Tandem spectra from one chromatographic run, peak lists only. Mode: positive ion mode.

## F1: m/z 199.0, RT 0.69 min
102.1 19
103.0 22
107.0 20
107.5 25
113.5 16
121.0 18
121.8 17
122.3 17
122.9 19
132.0 17
134.0 19
139.0 27
139.9 17
141.0 19
142.5 19
143.0 17
157.0 100
159.0 34
168.1 17
169.0 17
175.0 62
177.0 36

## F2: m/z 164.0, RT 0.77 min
46.9 29
89.0 46
94.2 20
97.0 21
98.0 27
107.0 26
107.5 25
116.0 28
116.9 21
118.7 22
120.9 31
125.0 71
134.0 100
136.0 23
137.0 25
139.0 19
140.0 20
143.0 64
147.0 24
155.0 19
157.0 21
164.0 55

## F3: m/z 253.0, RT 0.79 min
48.4 16
91.2 17
125.3 15
143.5 16
165.9 23
173.0 17
177.9 15
180.9 22
181.0 18
181.9 16
183.9 25
198.9 39
199.0 21
199.9 20
216.9 79
217.0 18
217.9 21
218.9 21
234.9 100
237.0 22
248.9 26
253.0 35

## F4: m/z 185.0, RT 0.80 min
65.5 42
84.3 36
89.5 33
98.0 38
107.0 72
108.0 31
109.9 32
116.0 64
116.5 39
116.9 33
118.0 40
121.0 40
125.0 100
133.9 43
134.0 64
134.9 45
138.0 36
143.0 39
143.5 65
146.0 36
155.0 41
156.0 38

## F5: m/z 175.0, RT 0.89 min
62.0 20
62.8 22
71.4 24
107.0 23
113.2 24
116.9 30
121.0 29
122.9 28
123.0 30
125.5 23
133.2 23
134.9 21
139.0 71
141.0 38
142.1 20
146.0 28
157.0 100
157.0 21
159.0 33
164.0 28
173.0 20
175.0 71

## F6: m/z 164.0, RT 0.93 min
85.4 51
89.0 60
98.0 58
101.0 36
107.0 100
107.5 45
116.0 62
120.9 58
122.5 66
123.0 41
125.0 57
125.5 40
134.0 56
134.5 52
135.0 46
135.0 54
136.2 54
143.0 58
145.5 95
148.4 52
153.5 58
156.0 46

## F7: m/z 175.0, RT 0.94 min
55.1 23
58.9 33
59.1 27
89.0 41
91.0 25
98.0 31
116.0 29
116.9 66
123.0 24
125.0 29
132.9 34
133.0 33
134.5 29
134.9 26
136.9 27
137.5 38
139.0 71
141.0 41
153.0 24
157.0 69
159.0 63
175.0 100

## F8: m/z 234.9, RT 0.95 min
51.8 27
53.5 39
118.0 32
121.0 28
134.9 29
137.9 32
157.0 32
168.9 32
170.9 30
174.7 26
179.9 27
182.9 37
195.0 25
195.9 32
198.9 74
201.9 38
203.0 34
209.9 27
215.0 27
216.9 31
232.4 31
235.0 100

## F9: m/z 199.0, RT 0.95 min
66.6 26
68.1 21
109.3 24
116.0 21
116.9 22
121.0 26
121.1 26
124.4 23
125.4 21
126.5 26
134.9 23
138.1 23
139.0 53
141.0 33
148.9 29
153.0 23
157.0 100
159.0 81
162.9 24
175.0 71
177.0 49
182.9 26

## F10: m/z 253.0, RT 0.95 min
94.8 23
112.4 22
115.7 22
123.5 25
134.9 22
148.5 25
158.9 24
165.9 22
167.9 23
168.9 24
182.9 25
183.9 25
189.9 23
198.9 100
200.9 25
210.2 25
216.9 98
232.8 23
234.9 92
236.0 23
236.9 32
252.9 58

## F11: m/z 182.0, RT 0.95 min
51.4 34
57.4 29
75.3 26
93.6 40
98.0 31
116.0 45
116.9 35
116.9 31
121.0 27
123.0 35
125.0 38
133.9 33
134.0 100
134.9 33
141.0 24
143.0 44
157.0 26
157.0 32
165.0 24
175.0 38
177.0 25
178.9 24

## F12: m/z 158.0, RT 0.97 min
89.0 49
90.0 34
90.5 35
95.8 25
98.0 23
98.5 22
99.0 24
106.5 35
116.0 100
116.5 31
117.0 29
117.1 24
118.0 22
124.9 20
125.0 29
125.5 28
134.0 63
134.9 56
136.5 24
139.0 29
143.0 27
152.9 24

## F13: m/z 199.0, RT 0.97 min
70.4 18
76.5 20
107.0 15
120.9 18
121.0 18
122.0 15
122.9 29
126.8 17
130.0 17
134.0 16
135.5 17
139.0 22
139.0 40
141.0 18
141.9 18
151.3 17
153.0 16
154.0 23
157.0 100
158.0 22
175.0 43
176.0 25

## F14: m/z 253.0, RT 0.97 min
58.1 22
69.5 21
120.9 36
122.9 20
126.0 21
128.3 20
139.0 21
154.9 19
175.2 19
177.4 21
180.9 29
198.9 71
201.0 21
210.9 23
213.9 19
216.7 22
216.9 59
218.9 22
230.4 25
234.9 100
237.0 31
253.0 30

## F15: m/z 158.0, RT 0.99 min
52.6 19
59.4 15
89.0 39
98.0 27
98.5 18
99.0 22
107.0 17
107.5 33
107.5 16
109.8 17
115.1 17
118.0 21
118.9 16
125.0 90
129.0 17
134.0 100
134.9 29
136.0 21
141.0 16
142.9 18
143.0 20
143.5 15

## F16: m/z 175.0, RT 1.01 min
78.4 25
112.8 25
113.0 27
116.0 32
117.0 32
125.1 27
134.0 56
134.5 31
134.9 49
135.0 33
138.0 30
139.0 84
140.0 44
141.0 30
143.5 34
153.0 26
157.0 100
158.0 26
161.1 28
162.0 25
168.9 26
175.0 82

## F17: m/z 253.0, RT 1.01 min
46.4 20
64.4 24
68.3 24
88.6 22
134.9 24
145.4 20
154.0 21
158.9 23
175.0 20
176.9 20
176.9 21
179.9 25
180.9 22
198.9 70
199.9 21
216.9 57
221.9 24
234.9 100
235.9 53
236.0 22
239.9 21
252.9 23

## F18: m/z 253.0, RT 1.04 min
103.2 13
136.9 12
136.9 14
153.3 14
155.9 13
157.0 13
166.5 15
180.9 12
187.4 14
198.9 34
199.9 16
200.9 22
203.9 12
209.9 13
210.9 12
212.9 14
216.9 46
233.0 13
234.9 100
239.9 16
248.9 13
253.0 32

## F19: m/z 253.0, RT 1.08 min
64.2 20
71.4 20
92.2 18
100.2 24
130.3 20
160.9 24
178.9 17
183.9 16
186.9 17
198.9 61
199.9 32
208.9 29
216.9 32
220.9 18
228.5 21
229.9 18
232.5 22
234.9 100
235.9 17
238.9 23
240.9 17
253.0 41

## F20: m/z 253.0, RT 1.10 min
122.0 21
132.9 21
153.0 18
173.9 26
181.9 19
185.9 20
188.6 19
194.9 25
198.9 75
199.0 19
199.9 23
200.9 52
206.4 20
208.9 31
216.9 95
217.9 23
218.9 26
234.9 100
248.9 22
249.9 19
252.9 30
253.0 47

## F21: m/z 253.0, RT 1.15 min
45.2 16
157.0 15
165.9 17
167.9 18
168.9 21
176.9 34
177.9 15
180.9 28
183.5 15
185.9 15
198.9 52
203.9 17
213.1 19
214.9 16
216.9 100
217.9 18
217.9 19
234.9 92
236.0 19
237.0 21
247.9 14
252.9 15

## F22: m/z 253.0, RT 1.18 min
89.7 18
95.4 20
112.1 16
164.9 22
168.9 17
175.0 17
178.9 19
180.9 18
181.9 17
193.9 20
198.9 100
203.0 22
208.9 31
212.9 23
213.9 17
216.9 84
218.9 18
219.0 20
222.0 18
234.9 69
241.9 21
243.5 20

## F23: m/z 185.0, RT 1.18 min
89.0 33
89.5 22
98.0 44
102.0 22
107.0 44
116.0 33
124.9 23
125.0 100
125.0 26
127.0 23
134.0 41
134.9 45
135.0 23
136.0 22
138.0 24
139.0 23
143.0 41
144.0 26
145.0 27
155.0 25
157.0 28
173.0 25

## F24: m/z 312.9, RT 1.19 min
59.2 28
97.0 34
135.6 30
174.9 32
197.0 29
200.9 36
206.9 34
207.9 32
239.9 33
244.9 30
256.4 30
258.9 36
269.9 29
271.4 30
273.9 34
276.9 100
277.9 29
288.9 32
291.4 28
294.9 50
295.0 34
309.9 45

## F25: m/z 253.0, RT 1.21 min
51.4 25
71.8 28
85.7 25
128.6 23
132.9 45
137.5 21
147.0 23
157.0 21
164.0 30
181.4 24
191.9 22
195.4 25
197.1 30
198.9 65
199.9 26
200.4 24
200.9 31
216.9 72
234.9 100
236.0 22
237.0 37
252.9 22

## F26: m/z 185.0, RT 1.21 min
89.0 52
94.2 24
98.0 27
107.0 53
116.0 54
118.0 31
125.0 56
126.0 30
134.0 100
134.5 27
134.9 29
135.0 27
136.9 39
141.0 26
142.0 25
143.0 30
143.0 51
143.5 27
144.0 25
144.4 24
155.0 30
158.3 27

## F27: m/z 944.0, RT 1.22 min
108.0 24
366.5 19
643.7 22
658.4 32
659.1 4
659.9 8
660.0 6
888.1 16
938.4 13
942.2 14
944.0 100
944.1 28
944.1 14
944.2 5

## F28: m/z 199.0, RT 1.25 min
63.0 18
71.0 18
108.9 22
117.0 19
121.0 44
121.6 23
129.0 24
139.0 100
140.0 29
141.0 20
153.0 22
157.0 77
158.0 39
159.0 24
164.9 27
169.1 19
169.9 20
175.0 100
176.0 20
177.0 19
195.0 21
199.0 18

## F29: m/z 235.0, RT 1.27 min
71.2 25
118.8 29
132.9 34
150.5 26
150.9 30
155.6 31
157.0 27
158.9 32
162.0 27
164.9 37
175.5 39
182.2 26
186.9 34
192.9 27
198.9 65
199.4 30
203.9 27
213.9 30
216.9 34
217.9 31
220.8 29
234.9 100

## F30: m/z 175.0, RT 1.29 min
55.2 23
85.3 26
98.0 31
114.0 22
116.0 23
118.2 21
118.9 25
125.0 23
134.0 25
134.9 41
135.0 24
136.9 23
139.0 60
141.0 28
143.0 27
145.2 26
152.9 49
155.0 27
157.0 100
157.0 21
159.0 27
175.0 52

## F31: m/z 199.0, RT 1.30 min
66.5 24
84.1 17
87.4 24
98.0 23
116.9 43
118.8 18
122.9 36
134.0 21
134.9 37
138.9 39
139.9 36
141.0 45
153.3 18
157.0 41
159.0 29
168.9 32
171.0 17
175.0 100
176.0 19
177.0 36
194.0 19
196.9 22

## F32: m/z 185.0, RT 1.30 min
85.0 18
89.5 15
98.0 17
98.5 25
99.0 23
107.0 41
107.5 14
116.0 40
121.0 20
124.9 18
125.0 30
125.0 20
126.0 23
134.0 100
137.8 17
143.0 50
143.0 27
156.0 27
156.9 19
157.2 14
168.9 16
171.0 47

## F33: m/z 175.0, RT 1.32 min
99.0 26
107.0 22
108.0 22
116.0 21
116.5 20
116.9 28
121.0 26
129.4 22
134.0 24
137.0 31
137.9 26
139.0 48
143.0 23
148.0 21
153.0 41
157.0 100
158.0 21
167.0 20
169.0 21
173.0 25
174.9 22
175.0 56

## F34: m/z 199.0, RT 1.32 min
48.5 23
63.8 26
83.5 23
86.3 26
93.7 22
118.0 26
121.0 22
121.1 23
123.0 27
130.9 28
134.9 24
135.0 30
139.0 37
141.0 44
142.0 31
154.0 24
157.0 71
159.0 32
160.9 26
175.0 100
176.0 37
183.4 26

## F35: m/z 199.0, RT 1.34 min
61.5 31
71.4 26
94.4 34
121.0 43
122.9 72
123.8 27
129.2 32
130.8 35
133.8 29
134.9 26
135.0 23
138.7 28
138.9 100
151.0 37
157.0 58
158.0 25
159.0 52
175.0 81
176.0 23
177.0 28
178.0 24
181.9 28

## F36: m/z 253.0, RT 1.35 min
72.0 17
99.3 13
111.0 16
121.0 19
133.9 17
159.9 18
164.0 17
164.9 20
167.1 17
168.9 18
169.9 14
177.9 14
178.9 14
193.3 13
198.9 91
200.9 17
202.4 18
216.9 36
230.9 14
234.9 100
235.0 20
235.9 51

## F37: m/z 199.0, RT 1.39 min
54.6 19
99.5 18
107.0 14
116.9 17
120.9 19
122.9 15
132.9 19
138.1 14
139.0 54
141.0 43
150.9 14
157.0 100
159.0 19
169.0 14
171.0 18
175.0 48
176.0 22
177.0 39
177.0 17
185.0 23
191.9 14
193.0 24

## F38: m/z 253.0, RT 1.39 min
51.9 14
99.1 12
131.0 12
139.0 12
155.0 12
156.7 14
180.9 13
180.9 19
184.0 12
194.9 15
198.9 100
208.9 12
214.9 12
216.9 44
217.9 18
218.9 14
218.9 13
219.9 16
220.9 13
234.9 15
235.0 45
236.9 21

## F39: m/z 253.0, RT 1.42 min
50.6 23
98.1 24
105.6 25
119.4 25
127.4 23
135.0 30
154.4 22
157.0 22
185.9 23
191.9 28
198.9 70
199.4 22
200.9 25
206.1 23
214.9 25
216.9 100
218.9 43
225.4 25
235.0 60
235.9 44
240.4 25
253.0 36

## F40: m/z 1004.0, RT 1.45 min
144.0 8
196.2 42
419.2 86
545.9 78
678.0 56
685.3 81
769.9 47
790.7 34
859.7 37
872.7 37
879.1 78
915.5 39
944.0 100
945.0 73
987.2 44

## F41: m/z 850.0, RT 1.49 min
76.2 21
89.3 11
133.0 26
540.5 44
543.9 24
566.8 31
634.7 55
642.5 21
647.6 36
650.4 8
675.3 30
676.0 28
682.2 19
694.0 24
719.2 31
768.0 23
805.0 23
805.5 16
808.0 100
809.0 32
809.1 15
809.3 10

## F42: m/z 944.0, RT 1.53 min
124.1 6
636.0 15
689.6 8
759.6 21
790.0 16
792.7 14
837.6 7
879.5 27
902.0 9
902.0 9
922.0 12
941.3 5
943.8 10
944.0 100

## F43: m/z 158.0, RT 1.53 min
78.7 29
89.0 35
98.0 31
98.5 32
99.0 31
102.1 28
107.0 68
116.0 32
116.5 31
119.0 44
125.0 68
125.5 27
134.0 100
134.0 31
134.5 45
134.9 35
136.9 31
139.0 30
143.0 38
143.0 38
143.5 28
154.9 29

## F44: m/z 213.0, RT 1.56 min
89.0 28
107.0 26
116.0 28
117.0 22
122.7 30
125.0 81
127.9 27
134.0 100
135.9 27
143.0 24
143.0 40
143.5 35
153.0 28
155.0 25
157.0 23
160.9 25
167.9 23
171.0 23
173.0 23
173.9 25
191.9 23
200.9 44

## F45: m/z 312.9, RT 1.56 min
149.1 23
169.1 22
192.9 22
218.2 22
224.4 27
225.4 22
230.0 26
255.4 24
258.9 33
258.9 28
273.9 21
274.9 24
276.9 100
277.9 21
278.9 26
287.8 21
290.9 26
292.9 21
294.9 28
296.9 21
296.9 35
299.9 20

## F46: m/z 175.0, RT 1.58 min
56.2 19
58.2 19
58.4 18
61.0 19
73.0 21
74.9 21
98.0 19
116.0 20
116.9 22
134.0 22
134.5 22
138.7 21
138.9 46
140.0 25
141.0 22
143.0 21
151.0 20
157.0 65
158.0 27
159.0 26
168.9 22
175.0 100

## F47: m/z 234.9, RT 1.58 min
60.6 33
116.9 29
131.0 26
134.9 28
139.0 25
141.0 41
144.0 24
151.0 23
166.0 26
178.9 30
180.9 60
182.9 25
198.9 100
200.9 31
204.9 26
209.9 24
212.9 32
212.9 27
216.9 26
217.0 30
218.9 48
234.9 33

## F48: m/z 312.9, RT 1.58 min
120.4 32
151.0 31
154.9 32
210.9 35
216.9 35
221.9 46
237.1 30
245.9 39
258.9 70
259.9 34
261.4 36
263.9 36
276.9 59
277.9 71
278.9 36
281.9 32
290.9 32
291.4 41
294.9 100
296.9 31
296.9 31
312.9 31

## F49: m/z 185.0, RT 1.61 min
66.0 33
69.8 29
87.3 38
95.1 37
98.0 90
98.0 38
103.0 31
107.0 41
116.0 31
125.0 60
125.5 29
126.0 29
127.0 37
127.9 28
134.0 61
136.9 41
139.0 29
143.0 100
146.0 28
155.0 33
156.0 37
167.0 28

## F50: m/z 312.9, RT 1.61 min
67.7 29
94.6 28
123.3 24
149.0 31
173.8 24
195.0 23
198.9 23
199.1 37
215.9 24
216.4 38
241.9 32
251.9 30
255.9 28
259.9 28
263.4 28
268.9 23
276.9 100
278.9 24
287.9 33
290.9 39
294.9 85
296.9 44

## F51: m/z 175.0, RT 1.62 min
46.2 22
55.4 20
89.0 22
101.0 21
107.0 33
116.0 36
116.9 32
117.1 21
120.9 20
122.9 54
125.0 20
128.3 20
134.9 27
139.0 60
140.0 20
143.5 19
149.0 21
152.9 20
157.0 100
157.1 21
159.0 31
175.0 47

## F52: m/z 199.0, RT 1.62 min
51.7 20
84.6 18
107.0 17
120.9 38
121.9 19
123.0 14
124.5 15
125.1 17
139.0 100
141.0 26
142.0 17
151.0 15
152.9 16
157.0 65
157.0 17
169.0 19
175.0 40
176.0 26
177.0 15
178.9 18
189.2 15
194.9 16

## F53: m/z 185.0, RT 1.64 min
69.7 27
79.0 25
89.0 53
90.0 33
98.0 53
98.5 31
101.0 26
107.0 29
107.5 26
108.0 31
116.0 26
116.5 33
121.0 25
125.0 60
134.0 100
134.5 27
135.0 32
143.0 76
147.1 26
157.0 26
173.0 26
173.5 26

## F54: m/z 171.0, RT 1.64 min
88.9 29
98.4 35
107.5 33
116.0 42
116.9 100
117.0 12
117.1 40
129.0 34
134.0 28
134.9 83
135.0 24
137.5 20
143.0 60
143.1 15
143.3 4
152.9 32
153.0 35
155.0 19
164.0 30

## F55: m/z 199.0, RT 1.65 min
45.9 27
65.2 23
98.0 31
103.4 26
117.0 22
118.8 22
123.0 53
132.0 26
134.9 51
139.0 100
141.0 35
143.0 25
152.0 29
153.9 26
155.0 24
157.0 69
158.0 32
159.0 62
169.0 24
173.5 28
175.0 38
177.0 45

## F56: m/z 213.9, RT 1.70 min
87.2 23
97.2 20
97.3 20
107.0 23
107.5 32
116.0 20
118.0 20
118.9 26
125.0 28
132.9 20
134.0 100
135.0 25
143.0 30
143.5 21
156.0 20
157.0 24
173.0 20
175.0 20
176.0 23
180.5 20
184.3 27
193.6 22

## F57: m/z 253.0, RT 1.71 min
47.9 24
66.1 28
73.9 28
124.3 25
139.0 24
149.9 27
150.9 26
157.0 26
182.9 28
191.5 26
198.9 93
200.9 37
208.9 29
210.9 24
216.9 98
217.9 30
218.9 31
228.5 29
233.0 42
234.6 28
234.9 100
253.0 38

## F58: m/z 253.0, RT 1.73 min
45.9 22
48.4 21
132.0 24
157.0 23
162.1 23
167.9 27
168.9 22
173.3 26
176.9 21
180.9 51
183.9 34
194.9 23
198.4 23
198.9 100
208.9 23
212.4 26
216.9 43
217.9 22
218.9 27
234.9 100
235.0 36
252.9 52

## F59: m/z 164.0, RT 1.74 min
54.1 25
65.5 22
85.7 18
89.0 25
98.0 41
107.0 28
110.8 22
116.0 24
116.5 21
117.0 21
123.0 20
125.0 100
125.5 16
127.0 27
134.0 29
138.1 15
143.0 18
143.5 24
153.0 25
154.0 12
155.5 24
157.0 27

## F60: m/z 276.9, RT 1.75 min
92.3 24
107.0 30
122.4 30
134.9 100
152.9 49
153.0 31
155.0 25
159.0 24
182.3 33
183.9 23
194.9 25
198.9 27
202.9 27
207.0 28
212.9 38
216.9 43
217.0 32
218.9 32
228.9 30
235.0 72
241.9 40
264.9 30

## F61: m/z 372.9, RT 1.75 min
75.0 26
78.3 26
163.5 38
177.0 36
230.9 47
276.9 28
279.9 33
281.9 35
284.8 35
317.9 44
318.9 24
320.9 55
323.0 36
332.9 30
335.9 29
336.9 24
341.0 41
344.4 28
354.9 100
356.9 33
357.9 27
372.9 39

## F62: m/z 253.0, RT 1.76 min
100.5 19
159.0 22
176.0 20
178.4 24
194.9 26
196.9 34
198.9 20
198.9 100
199.0 26
200.9 28
202.0 21
204.5 21
208.4 22
208.9 26
211.1 25
216.9 62
218.9 28
225.1 23
234.9 100
235.6 22
236.0 19
252.9 34

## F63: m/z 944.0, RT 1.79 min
135.0 36
392.1 16
451.5 21
499.5 26
508.9 19
509.0 26
546.0 21
547.3 30
565.9 30
637.3 27
645.2 23
717.0 21
732.8 19
736.2 25
773.7 19
800.6 10
860.6 24
904.6 9
934.2 10
941.3 14
944.0 100
944.2 28

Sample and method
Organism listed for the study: Actinomyces
Mass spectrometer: maXis
Study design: Fractions of extracts from 39 marine-derived actinomycete bacterial strains were analysed by LC-MS for natural product discovery. Solvent blanks are interspersed between samples. No experimental comparison is designed.
Data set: ICBG Stuffs Upload
